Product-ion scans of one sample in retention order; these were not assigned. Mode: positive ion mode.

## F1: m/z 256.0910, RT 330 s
|MZ|rel_int|
|:-:|:-:|
|56.9655|6|
|84.9601|95|
|102.9707|10|
|125.9859|5|
|130.9330|9|
|158.9276|70|
|176.9382|68|
|179.0703|5|
|182.0573|10|
|186.9226|7|
|194.0933|4|
|194.9486|15|
|199.9543|10|
|204.9329|28|
|209.0463|7|
|209.1170|16|
|214.9170|23|
|218.0517|10|
|222.9432|12|
|224.0695|13|
|227.9486|7|
|228.0661|6|
|232.9278|100|
|233.0747|27|
|237.0708|6|
|242.0094|20|
|250.9382|43|
|254.0461|5|

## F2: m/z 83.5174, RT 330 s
|MZ|rel_int|
|:-:|:-:|
|51.3909|50|
|54.3591|49|
|55.7689|44|
|55.9451|54|
|56.0502|100|
|56.2721|51|
|57.2559|46|
|57.3064|48|
|62.5959|47|
|71.5852|52|
|71.5900|61|
|72.5073|75|
|77.2020|49|
|80.1270|55|

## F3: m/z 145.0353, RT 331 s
|MZ|rel_int|
|:-:|:-:|
|78.9975|5|
|97.0079|11|
|121.9662|8|
|122.0193|100|
|145.0351|17|

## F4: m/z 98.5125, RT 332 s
|MZ|rel_int|
|:-:|:-:|
|56.9655|100|

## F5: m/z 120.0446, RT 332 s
|MZ|rel_int|
|:-:|:-:|
|74.0607|12|
|102.0917|100|
|120.0445|12|

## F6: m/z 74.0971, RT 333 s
|MZ|rel_int|
|:-:|:-:|
|56.0502|23|
|57.0342|9|
|57.0455|1|
|68.0232|1|
|74.0970|100|

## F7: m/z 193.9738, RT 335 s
|MZ|rel_int|
|:-:|:-:|
|58.0658|27|
|107.0493|21|
|135.0439|100|

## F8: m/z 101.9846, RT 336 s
|MZ|rel_int|
|:-:|:-:|
|56.9655|100|
|70.0131|14|
|79.0183|46|
|88.0235|22|

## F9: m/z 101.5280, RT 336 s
|MZ|rel_int|
|:-:|:-:|
|56.9655|100|
|70.0131|16|
|79.0183|49|
|88.0235|18|

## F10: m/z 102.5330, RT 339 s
|MZ|rel_int|
|:-:|:-:|
|56.9655|100|
|70.0132|17|
|79.0184|44|
|88.0235|23|

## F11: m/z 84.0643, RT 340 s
|MZ|rel_int|
|:-:|:-:|
|56.0502|100|
|71.0599|6|
|71.0635|9|

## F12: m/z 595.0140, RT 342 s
|MZ|rel_int|
|:-:|:-:|
|124.9999|15|
|129.0523|23|
|146.9815|16|
|191.0080|14|
|209.0184|71|
|226.9476|4|
|249.0498|8|
|270.9734|15|
|285.0258|55|
|287.0222|15|
|288.9849|16|
|346.9828|4|
|361.0329|14|
|363.0310|10|
|364.9920|14|
|441.0014|9|
|442.9984|12|
|517.0082|16|
|519.0057|39|
|595.0133|100|

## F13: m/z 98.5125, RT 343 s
|MZ|rel_int|
|:-:|:-:|
|56.9655|100|

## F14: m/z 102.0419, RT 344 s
|MZ|rel_int|
|:-:|:-:|
|56.9655|100|
|70.0130|15|
|79.0184|51|
|88.0235|22|

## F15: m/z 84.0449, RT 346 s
|MZ|rel_int|
|:-:|:-:|
|56.0502|19|
|84.0448|100|

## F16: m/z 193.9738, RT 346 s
|MZ|rel_int|
|:-:|:-:|
|58.0658|22|
|107.0494|16|
|135.0440|100|

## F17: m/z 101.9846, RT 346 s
|MZ|rel_int|
|:-:|:-:|
|56.9655|100|
|70.0131|14|
|79.0184|49|
|88.0235|24|

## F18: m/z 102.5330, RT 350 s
|MZ|rel_int|
|:-:|:-:|
|56.9655|100|
|70.0130|12|
|79.0183|41|
|88.0235|22|

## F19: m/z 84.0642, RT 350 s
|MZ|rel_int|
|:-:|:-:|
|56.0502|100|
|71.0620|11|

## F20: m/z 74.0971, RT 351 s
|MZ|rel_int|
|:-:|:-:|
|56.0501|19|
|57.0342|7|
|57.0705|1|
|71.2893|1|
|71.2927|2|
|74.0969|100|

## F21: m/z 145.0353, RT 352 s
|MZ|rel_int|
|:-:|:-:|
|62.9296|4|
|78.9975|7|
|97.0079|14|
|121.9662|11|
|122.0193|100|
|145.0351|20|

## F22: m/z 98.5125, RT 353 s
|MZ|rel_int|
|:-:|:-:|
|56.9655|100|

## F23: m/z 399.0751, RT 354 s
|MZ|rel_int|
|:-:|:-:|
|56.9655|23|
|84.9601|9|
|95.0494|5|
|105.0337|67|
|149.0595|59|
|179.0011|20|
|197.0119|80|
|215.0224|23|
|220.0276|15|
|267.0530|12|
|371.0793|19|
|399.0741|100|

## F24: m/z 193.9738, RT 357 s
|MZ|rel_int|
|:-:|:-:|
|58.0658|25|
|107.0494|18|
|135.0440|100|

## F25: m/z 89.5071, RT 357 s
|MZ|rel_int|
|:-:|:-:|
|61.0290|20|
|72.0448|8|
|72.0813|100|

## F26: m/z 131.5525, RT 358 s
|MZ|rel_int|
|:-:|:-:|
|78.9975|4|
|86.0968|72|
|97.0078|12|
|99.0036|44|
|104.0089|4|
|122.0193|100|

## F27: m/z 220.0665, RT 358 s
|MZ|rel_int|
|:-:|:-:|
|53.0393|5|
|56.9655|21|
|95.0494|12|
|105.0337|100|
|106.0368|8|
|163.0275|6|
|179.0016|6|
|197.0118|28|
|215.0219|7|

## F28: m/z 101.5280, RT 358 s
|MZ|rel_int|
|:-:|:-:|
|56.9655|100|
|70.0131|15|
|79.0183|48|
|88.0235|16|

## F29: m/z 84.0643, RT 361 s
|MZ|rel_int|
|:-:|:-:|
|56.0502|100|
|70.8993|14|

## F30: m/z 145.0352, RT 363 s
|MZ|rel_int|
|:-:|:-:|
|62.9297|7|
|78.9975|7|
|97.0079|13|
|121.9662|14|
|122.0193|100|
|145.0350|22|

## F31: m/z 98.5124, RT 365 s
|MZ|rel_int|
|:-:|:-:|
|56.9655|100|

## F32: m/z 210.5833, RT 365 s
|MZ|rel_int|
|:-:|:-:|
|56.9655|20|
|84.9601|34|
|91.0546|6|
|138.0330|4|
|146.0298|5|
|147.0380|8|
|152.0306|4|
|153.0382|25|
|155.0356|10|
|157.0514|5|
|161.0356|22|
|161.9583|4|
|162.0435|37|
|166.9496|7|
|167.0541|18|
|170.9629|4|
|171.0493|6|
|175.9553|26|
|176.0592|100|
|184.9607|11|
|185.0645|22|
|188.0690|10|
|190.0701|7|
|199.0752|30|

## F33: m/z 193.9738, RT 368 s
|MZ|rel_int|
|:-:|:-:|
|58.0658|31|
|107.0493|19|
|135.0440|100|
|170.9574|4|

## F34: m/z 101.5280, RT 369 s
|MZ|rel_int|
|:-:|:-:|
|56.9655|100|
|59.0610|4|
|70.0131|16|
|79.0183|49|
|88.0235|18|

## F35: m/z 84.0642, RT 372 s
|MZ|rel_int|
|:-:|:-:|
|56.0502|100|

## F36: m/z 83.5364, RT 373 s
|MZ|rel_int|
|:-:|:-:|
|56.0502|100|
|57.2049|42|
|72.6596|40|
|73.0484|47|

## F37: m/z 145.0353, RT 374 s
|MZ|rel_int|
|:-:|:-:|
|62.9297|8|
|78.9976|6|
|97.0079|14|
|121.9662|19|
|122.0193|100|
|145.0352|26|

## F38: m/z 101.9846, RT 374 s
|MZ|rel_int|
|:-:|:-:|
|56.9655|100|
|70.0131|13|
|79.0184|51|
|88.0236|23|

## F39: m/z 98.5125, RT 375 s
|MZ|rel_int|
|:-:|:-:|
|56.9655|100|

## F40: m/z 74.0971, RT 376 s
|MZ|rel_int|
|:-:|:-:|
|56.0502|17|
|57.0341|7|
|57.0705|1|
|70.2607|5|
|74.0969|100|

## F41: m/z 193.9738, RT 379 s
|MZ|rel_int|
|:-:|:-:|
|58.0658|26|
|107.0494|19|
|135.0439|100|

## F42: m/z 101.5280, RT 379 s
|MZ|rel_int|
|:-:|:-:|
|56.9655|100|
|59.0610|4|
|70.0131|14|
|79.0183|46|
|88.0235|16|

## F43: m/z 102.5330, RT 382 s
|MZ|rel_int|
|:-:|:-:|
|56.9655|100|
|70.0132|8|
|79.0184|43|
|88.0235|22|

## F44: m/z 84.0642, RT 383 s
|MZ|rel_int|
|:-:|:-:|
|56.0502|100|

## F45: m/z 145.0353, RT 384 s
|MZ|rel_int|
|:-:|:-:|
|62.9297|10|
|78.9976|6|
|97.0079|14|
|121.9662|23|
|122.0193|100|
|145.0350|22|

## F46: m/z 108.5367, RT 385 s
|MZ|rel_int|
|:-:|:-:|
|56.9656|16|
|67.0548|42|
|81.0705|11|
|86.0067|100|

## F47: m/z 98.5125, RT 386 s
|MZ|rel_int|
|:-:|:-:|
|56.9655|100|

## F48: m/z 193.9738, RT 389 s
|MZ|rel_int|
|:-:|:-:|
|58.0658|22|
|107.0493|18|
|135.0440|100|

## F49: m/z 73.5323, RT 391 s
|MZ|rel_int|
|:-:|:-:|
|56.0501|100|
|57.0342|21|
|64.7304|8|
|70.0398|8|

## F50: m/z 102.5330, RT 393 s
|MZ|rel_int|
|:-:|:-:|
|56.9655|100|
|70.0132|12|
|79.0183|31|
|88.0235|19|

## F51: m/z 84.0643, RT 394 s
|MZ|rel_int|
|:-:|:-:|
|56.0502|100|

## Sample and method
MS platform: Q Exactive Plus
Setting: city: Birmingham
Extract: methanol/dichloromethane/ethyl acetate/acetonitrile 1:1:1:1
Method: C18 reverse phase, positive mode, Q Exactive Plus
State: AL
Material: backyard soil
Dataset: Universtiy of Oklahoma USA soils 2019
